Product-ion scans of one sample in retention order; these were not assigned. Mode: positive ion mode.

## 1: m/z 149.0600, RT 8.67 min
91.055 / 190
149.058 / 999

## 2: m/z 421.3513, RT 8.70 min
105.071 / 297
159.108 / 234
180.990 / 263
199.154 / 284
202.120 / 289
215.186 / 360
217.165 / 732
229.161 / 242
237.054 / 385
265.191 / 531
301.291 / 238
312.134 / 414
367.177 / 234
421.352 / 999

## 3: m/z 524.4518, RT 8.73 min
109.103 / 117
224.203 / 999
225.206 / 120
228.198 / 113
229.144 / 116
242.212 / 632
243.162 / 110
260.222 / 434
267.169 / 135
297.282 / 145
323.297 / 252
350.333 / 107
506.458 / 354
524.459 / 466

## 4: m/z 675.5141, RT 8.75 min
206.138 / 55
323.194 / 54
337.102 / 100
365.140 / 113
393.304 / 81
394.317 / 65
419.238 / 57
493.322 / 55
544.368 / 59
671.446 / 52
673.394 / 99
673.461 / 204
673.506 / 201
675.514 / 999

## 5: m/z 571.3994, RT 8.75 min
189.163 / 101
197.155 / 93
209.122 / 97
213.109 / 95
241.213 / 117
247.231 / 91
263.159 / 91
267.169 / 112
291.186 / 172
299.275 / 104
323.298 / 125
569.376 / 114
569.451 / 138
571.400 / 999

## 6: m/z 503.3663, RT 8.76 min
95.088 / 77
110.100 / 59
155.085 / 73
155.107 / 70
171.137 / 68
185.151 / 58
241.212 / 58
247.133 / 59
270.248 / 99
295.260 / 73
357.225 / 66
447.211 / 68
501.430 / 73
503.371 / 999

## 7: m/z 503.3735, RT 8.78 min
87.043 / 176
101.095 / 166
163.112 / 139
189.132 / 193
220.118 / 171
221.922 / 151
227.122 / 126
267.107 / 101
276.220 / 139
277.200 / 158
340.301 / 146
402.317 / 119
501.313 / 129
503.368 / 999

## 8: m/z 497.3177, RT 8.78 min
95.081 / 151
109.095 / 216
168.137 / 212
185.154 / 235
213.134 / 708
214.155 / 352
215.157 / 180
225.209 / 133
265.245 / 127
269.247 / 119
323.248 / 134
323.296 / 999
324.297 / 547
461.313 / 119

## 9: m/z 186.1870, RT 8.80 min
170.150 / 466
179.975 / 999

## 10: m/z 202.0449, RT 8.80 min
139.151 / 148
199.970 / 43
202.049 / 999

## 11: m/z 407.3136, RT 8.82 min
93.059 / 48
123.110 / 50
144.102 / 154
155.102 / 128
206.187 / 154
229.141 / 146
269.228 / 215
305.220 / 96
312.186 / 69
389.285 / 85
405.330 / 56
407.311 / 999

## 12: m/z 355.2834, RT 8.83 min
121.063 / 97
151.142 / 123
171.111 / 83
222.044 / 83
224.942 / 135
227.164 / 139
337.124 / 72
337.289 / 64
355.280 / 999

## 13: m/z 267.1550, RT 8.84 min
95.091 / 136
98.972 / 103
135.070 / 132
249.154 / 118
265.173 / 103
267.157 / 999

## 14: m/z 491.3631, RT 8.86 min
136.113 / 413
185.160 / 317
195.094 / 490
199.125 / 431
213.153 / 916
241.219 / 987
261.154 / 407
297.293 / 323
321.287 / 323
323.300 / 353
345.266 / 533
421.282 / 347
459.557 / 820
489.376 / 999

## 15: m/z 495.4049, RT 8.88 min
213.148 / 999
214.157 / 84
224.204 / 48
239.133 / 48
239.173 / 108
241.218 / 175
251.185 / 61
297.281 / 74
302.271 / 42
321.272 / 97
323.296 / 627
324.304 / 122
493.288 / 47
493.371 / 64

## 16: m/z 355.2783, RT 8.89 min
149.136 / 999
167.088 / 612
191.181 / 755
213.148 / 958
222.030 / 612
233.227 / 999
335.252 / 693
337.200 / 918
339.230 / 571
353.362 / 979

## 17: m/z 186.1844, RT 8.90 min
109.099 / 103
186.188 / 999

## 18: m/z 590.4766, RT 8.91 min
99.084 / 437
183.136 / 237
192.128 / 298
192.146 / 323
198.114 / 259
207.134 / 217
210.149 / 264
275.209 / 309
290.208 / 306
295.261 / 276
298.249 / 359
308.231 / 287
335.263 / 225
590.485 / 999

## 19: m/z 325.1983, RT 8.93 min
125.097 / 66
137.001 / 71
183.109 / 41
213.058 / 44
233.189 / 45
250.150 / 58
269.137 / 111
284.277 / 78
285.279 / 92
298.924 / 42
309.235 / 50
323.135 / 40
323.285 / 260
325.198 / 999

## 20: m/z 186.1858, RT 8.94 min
127.116 / 135
186.184 / 999

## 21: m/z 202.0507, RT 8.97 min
109.107 / 117
151.077 / 95
183.196 / 83
184.135 / 161
202.049 / 999

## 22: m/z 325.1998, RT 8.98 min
93.063 / 51
109.100 / 52
113.061 / 46
153.076 / 51
156.971 / 44
207.103 / 51
210.152 / 63
210.177 / 51
265.247 / 72
306.256 / 56
308.118 / 51
313.815 / 38
323.286 / 173
325.195 / 999

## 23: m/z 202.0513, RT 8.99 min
169.137 / 81
184.132 / 217
185.088 / 203
202.049 / 999

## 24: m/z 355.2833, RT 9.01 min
183.176 / 777
213.158 / 814
235.134 / 869
280.247 / 463
293.196 / 592
318.736 / 259
338.289 / 592
353.124 / 351
353.168 / 703
353.253 / 851
353.363 / 999

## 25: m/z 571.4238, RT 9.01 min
138.089 / 93
173.125 / 154
193.123 / 80
197.118 / 89
211.125 / 82
269.249 / 88
279.231 / 155
297.234 / 94
297.277 / 166
313.216 / 80
317.202 / 187
322.278 / 115
323.257 / 88
571.432 / 999

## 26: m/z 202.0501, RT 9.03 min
169.075 / 106
183.103 / 270
184.125 / 228
202.047 / 999

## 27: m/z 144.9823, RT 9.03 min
103.964 / 163
121.965 / 447
122.958 / 90
144.980 / 999

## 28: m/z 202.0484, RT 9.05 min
124.952 / 999
132.073 / 646
132.099 / 784
185.113 / 722

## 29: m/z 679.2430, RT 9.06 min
124.080 / 89
137.111 / 83
213.146 / 109
233.122 / 98
323.292 / 96
337.048 / 123
337.111 / 407
338.108 / 117
365.076 / 174
365.133 / 999
366.150 / 368
395.291 / 100
676.530 / 96
677.542 / 162

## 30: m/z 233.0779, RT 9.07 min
192.084 / 18
204.123 / 78
215.098 / 36
215.256 / 17
233.078 / 999

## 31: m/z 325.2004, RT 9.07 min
95.088 / 51
111.081 / 90
137.002 / 99
169.098 / 62
177.121 / 56
185.115 / 75
189.140 / 76
239.144 / 36
249.185 / 75
267.123 / 115
283.140 / 36
289.177 / 82
323.253 / 171
325.199 / 999

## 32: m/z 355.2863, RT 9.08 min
97.107 / 807
116.105 / 578
168.136 / 638
216.190 / 542
259.917 / 217
285.157 / 590
297.214 / 289
299.244 / 253
349.215 / 482
353.344 / 999

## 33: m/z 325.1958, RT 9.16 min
105.071 / 56
137.045 / 73
154.130 / 65
239.188 / 87
257.267 / 82
263.213 / 34
279.230 / 70
283.019 / 56
289.192 / 108
306.187 / 62
323.281 / 65
323.338 / 53
325.197 / 999

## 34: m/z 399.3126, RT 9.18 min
125.134 / 574
147.119 / 448
163.081 / 417
175.108 / 385
175.145 / 401
187.034 / 417
198.181 / 551
241.100 / 551
241.215 / 488
299.158 / 448
305.131 / 378
383.246 / 409
397.289 / 999
397.385 / 378

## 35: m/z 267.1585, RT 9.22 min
139.120 / 254
167.105 / 107
223.201 / 205
233.203 / 165
248.189 / 150
249.140 / 144
250.201 / 147
251.190 / 126
251.246 / 126
267.156 / 999

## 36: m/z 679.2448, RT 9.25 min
185.113 / 111
241.216 / 118
283.268 / 332
309.227 / 120
337.085 / 264
337.109 / 516
338.109 / 138
365.132 / 999
366.143 / 399
507.346 / 106
676.508 / 182
677.413 / 185
677.450 / 125
677.583 / 118

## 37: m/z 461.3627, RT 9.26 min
111.122 / 87
147.063 / 38
165.132 / 50
234.187 / 70
295.222 / 56
299.050 / 34
323.113 / 37
323.290 / 45
326.294 / 50
427.355 / 29
443.288 / 33
446.304 / 28
459.236 / 38
461.356 / 999

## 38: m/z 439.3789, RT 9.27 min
99.082 / 199
157.123 / 999
158.126 / 167
169.147 / 254
185.126 / 167
205.193 / 144
269.243 / 139
306.273 / 225
323.246 / 179
323.283 / 427
323.294 / 497
324.267 / 162
324.301 / 202
421.359 / 170

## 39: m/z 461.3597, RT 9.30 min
171.136 / 122
233.066 / 62
234.197 / 125
235.058 / 110
251.131 / 169
269.241 / 75
290.201 / 92
293.229 / 145
441.319 / 110
442.378 / 145
459.405 / 112
461.356 / 999

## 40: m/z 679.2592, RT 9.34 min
99.085 / 75
283.196 / 76
283.263 / 333
337.106 / 824
338.082 / 102
365.061 / 102
365.091 / 135
365.135 / 999
366.139 / 317
367.131 / 80
676.507 / 130
676.611 / 114
677.551 / 103
677.626 / 126

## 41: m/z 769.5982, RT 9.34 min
161.132 / 293
195.146 / 284
201.136 / 241
234.181 / 237
239.247 / 327
283.255 / 616
285.270 / 521
309.050 / 276
309.276 / 999
316.213 / 276
517.397 / 250
714.509 / 263
766.670 / 628
767.592 / 995

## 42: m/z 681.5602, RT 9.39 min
124.082 / 47
171.090 / 44
337.110 / 379
338.110 / 63
339.299 / 58
365.136 / 584
366.137 / 145
367.140 / 50
399.313 / 52
574.697 / 48
601.458 / 45
678.539 / 55
679.568 / 119
681.566 / 999

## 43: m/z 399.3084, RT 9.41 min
95.089 / 106
173.130 / 141
177.161 / 176
186.953 / 58
189.119 / 192
258.196 / 115
269.238 / 96
327.179 / 54
337.247 / 218
379.290 / 125
397.200 / 163
397.348 / 263
399.304 / 999

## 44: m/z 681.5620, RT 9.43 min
141.092 / 56
181.052 / 39
189.123 / 42
211.061 / 40
285.246 / 43
309.297 / 44
337.028 / 76
337.104 / 408
338.113 / 46
365.140 / 733
366.075 / 40
366.147 / 119
679.552 / 66
681.568 / 999

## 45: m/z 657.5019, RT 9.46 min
83.061 / 75
157.119 / 82
191.107 / 64
192.039 / 69
241.894 / 68
283.264 / 114
323.303 / 77
335.261 / 68
345.128 / 68
375.240 / 90
445.262 / 77
567.084 / 67
655.473 / 179
657.502 / 999

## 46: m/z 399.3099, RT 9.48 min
159.115 / 115
196.018 / 84
205.185 / 287
213.143 / 221
227.132 / 164
237.150 / 208
262.107 / 172
299.161 / 164
309.193 / 177
337.119 / 124
397.222 / 230
397.307 / 305
397.349 / 102
399.306 / 999

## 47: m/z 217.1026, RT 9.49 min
118.925 / 34
183.056 / 108
198.187 / 44
217.103 / 999

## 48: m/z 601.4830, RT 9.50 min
197.120 / 20
234.176 / 23
295.269 / 21
317.203 / 36
318.183 / 21
319.231 / 151
320.229 / 21
322.303 / 22
337.253 / 41
365.110 / 39
365.138 / 49
599.397 / 30
599.467 / 172
601.483 / 999

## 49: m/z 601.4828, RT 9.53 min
261.102 / 64
279.110 / 47
297.260 / 64
317.183 / 60
317.202 / 70
319.164 / 65
319.219 / 167
320.227 / 56
323.278 / 60
365.135 / 299
599.389 / 53
599.463 / 187
599.503 / 114
601.479 / 999

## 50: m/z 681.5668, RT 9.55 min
193.126 / 21
197.139 / 21
283.261 / 30
309.280 / 34
323.198 / 20
337.038 / 26
337.107 / 178
338.107 / 95
351.262 / 21
365.137 / 357
366.141 / 151
513.245 / 22
663.452 / 21
681.561 / 999

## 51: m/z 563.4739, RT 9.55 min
267.230 / 308
269.199 / 394
269.250 / 864
270.257 / 394
277.218 / 999
284.269 / 244
295.268 / 278
310.313 / 297
325.241 / 259
335.256 / 440
336.270 / 218
338.105 / 248
561.452 / 477
563.470 / 518

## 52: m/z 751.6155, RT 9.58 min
125.084 / 35
210.105 / 40
268.171 / 34
276.186 / 33
283.273 / 37
310.258 / 50
311.295 / 35
350.247 / 39
455.261 / 37
469.284 / 31
494.331 / 31
748.610 / 35
748.662 / 78
751.605 / 999

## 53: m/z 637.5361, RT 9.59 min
110.093 / 80
174.998 / 83
213.153 / 163
277.214 / 83
279.230 / 97
297.237 / 105
318.130 / 102
323.294 / 80
325.198 / 126
336.264 / 150
337.100 / 82
378.207 / 103
531.404 / 95
637.541 / 999

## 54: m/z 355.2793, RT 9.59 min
137.125 / 261
185.151 / 141
190.958 / 169
222.055 / 141
271.215 / 181
280.199 / 129
355.281 / 999

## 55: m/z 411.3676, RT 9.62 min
95.086 / 163
149.094 / 137
162.109 / 179
175.150 / 137
204.190 / 124
213.174 / 166
225.166 / 201
238.046 / 201
273.187 / 96
275.272 / 214
366.324 / 121
391.321 / 153
393.328 / 96
411.369 / 999

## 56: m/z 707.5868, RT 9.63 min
87.028 / 47
157.124 / 37
163.158 / 40
187.154 / 39
240.205 / 51
283.266 / 92
284.247 / 98
291.210 / 37
337.105 / 48
365.136 / 421
366.098 / 72
704.632 / 72
705.564 / 44
707.577 / 999

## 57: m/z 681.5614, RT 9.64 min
213.157 / 24
283.266 / 50
285.263 / 29
337.101 / 337
338.071 / 37
338.104 / 57
339.127 / 25
353.267 / 25
365.139 / 358
366.103 / 45
366.143 / 90
618.491 / 25
678.626 / 32
681.568 / 999

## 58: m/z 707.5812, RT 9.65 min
86.100 / 59
117.089 / 54
167.106 / 45
187.133 / 43
233.172 / 57
282.061 / 58
311.285 / 55
365.024 / 47
365.137 / 350
366.109 / 58
366.142 / 115
617.400 / 45
704.569 / 52
707.577 / 999

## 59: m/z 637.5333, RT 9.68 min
169.068 / 491
213.153 / 483
281.246 / 516
298.248 / 483
323.279 / 999
325.196 / 641
336.226 / 508
337.092 / 849
347.237 / 508
351.265 / 483
353.263 / 716
355.287 / 649
634.500 / 733
635.504 / 932

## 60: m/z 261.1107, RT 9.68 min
205.164 / 33
261.108 / 999

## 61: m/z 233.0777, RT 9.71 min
175.033 / 143
190.901 / 94
233.077 / 999

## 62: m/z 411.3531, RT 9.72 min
163.152 / 101
222.123 / 73
241.209 / 76
267.083 / 50
269.170 / 119
295.183 / 91
329.221 / 142
347.337 / 78
386.215 / 88
409.034 / 58
411.357 / 999

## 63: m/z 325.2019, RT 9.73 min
115.114 / 659
123.074 / 556
156.980 / 669
157.992 / 494
165.116 / 607
211.076 / 474
213.051 / 607
286.000 / 525
302.002 / 391
323.181 / 999

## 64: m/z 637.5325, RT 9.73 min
101.000 / 52
189.094 / 35
213.149 / 35
279.184 / 51
283.274 / 48
323.298 / 60
325.191 / 44
337.263 / 51
355.276 / 53
617.502 / 36
634.527 / 51
635.488 / 58
635.548 / 35
637.540 / 999

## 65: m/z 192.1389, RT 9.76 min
191.039 / 219
191.091 / 143
192.109 / 335
192.139 / 999

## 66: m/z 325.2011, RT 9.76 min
171.097 / 982
187.114 / 929
323.245 / 999
323.288 / 701

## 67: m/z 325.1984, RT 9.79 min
111.086 / 248
117.089 / 220
262.897 / 236
309.227 / 145
323.295 / 181
325.195 / 999

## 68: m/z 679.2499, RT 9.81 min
283.259 / 505
284.256 / 85
337.062 / 95
337.102 / 310
338.107 / 106
339.109 / 58
365.017 / 41
365.081 / 146
365.132 / 999
366.141 / 316
676.584 / 48
676.651 / 41
677.537 / 43
677.615 / 41

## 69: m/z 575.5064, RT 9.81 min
227.206 / 218
261.109 / 415
281.251 / 210
285.190 / 310
311.288 / 214
315.258 / 290
337.076 / 354
337.110 / 608
338.102 / 298
365.127 / 846
437.344 / 222
477.363 / 262
557.468 / 234
575.501 / 999

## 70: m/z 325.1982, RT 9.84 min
174.166 / 26
176.824 / 26
211.082 / 66
256.236 / 59
269.148 / 57
270.120 / 112
296.179 / 76
307.261 / 88
323.157 / 69
323.185 / 83
325.203 / 999

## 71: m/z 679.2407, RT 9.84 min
283.259 / 211
284.217 / 39
323.297 / 36
337.108 / 442
338.112 / 138
339.108 / 51
365.061 / 100
365.136 / 999
366.055 / 43
366.139 / 115
367.141 / 72
676.602 / 75
677.540 / 37
677.614 / 75

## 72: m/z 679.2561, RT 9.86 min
283.260 / 122
284.280 / 19
337.101 / 475
338.078 / 56
338.106 / 66
365.135 / 999
366.099 / 55
366.140 / 172
367.140 / 33
676.476 / 22
676.515 / 24
676.603 / 58
677.427 / 31
677.584 / 33

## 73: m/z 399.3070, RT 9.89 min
127.071 / 166
191.100 / 127
201.166 / 193
227.142 / 92
232.037 / 145
285.264 / 151
315.268 / 216
331.049 / 89
337.109 / 157
338.104 / 86
340.243 / 148
383.251 / 122
397.393 / 246
399.309 / 999

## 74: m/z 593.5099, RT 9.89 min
80.948 / 84
174.128 / 64
281.123 / 64
295.269 / 57
309.237 / 109
310.234 / 52
323.297 / 236
337.106 / 112
337.277 / 58
338.268 / 54
424.084 / 52
435.305 / 72
591.499 / 74
593.514 / 999

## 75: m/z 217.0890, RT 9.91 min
151.937 / 999
176.095 / 687
198.188 / 894

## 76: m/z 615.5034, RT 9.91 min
117.090 / 39
135.098 / 47
283.265 / 81
297.271 / 74
301.226 / 39
304.147 / 45
333.214 / 45
365.145 / 45
411.315 / 39
430.952 / 57
613.382 / 54
613.413 / 86
613.471 / 444
615.501 / 999

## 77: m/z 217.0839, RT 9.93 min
151.929 / 418
161.083 / 999

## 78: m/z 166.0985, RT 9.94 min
107.043 / 985
107.064 / 733
124.090 / 999
125.084 / 693
148.077 / 932

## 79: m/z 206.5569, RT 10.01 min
84.960 / 125
105.002 / 170
105.033 / 999
106.039 / 137
125.994 / 214
143.996 / 278
162.007 / 153
179.008 / 125
185.018 / 172
190.104 / 106
195.107 / 229
200.982 / 245
201.099 / 144
202.966 / 97

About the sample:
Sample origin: Homo sapiens
Instrument: maXis
This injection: treatment: decomposition of donor body outdoors; extract: 80% methanol; clinical group: deceased; material: skin swab; method: reverse phase C18, positive ESI, maXis II
Title: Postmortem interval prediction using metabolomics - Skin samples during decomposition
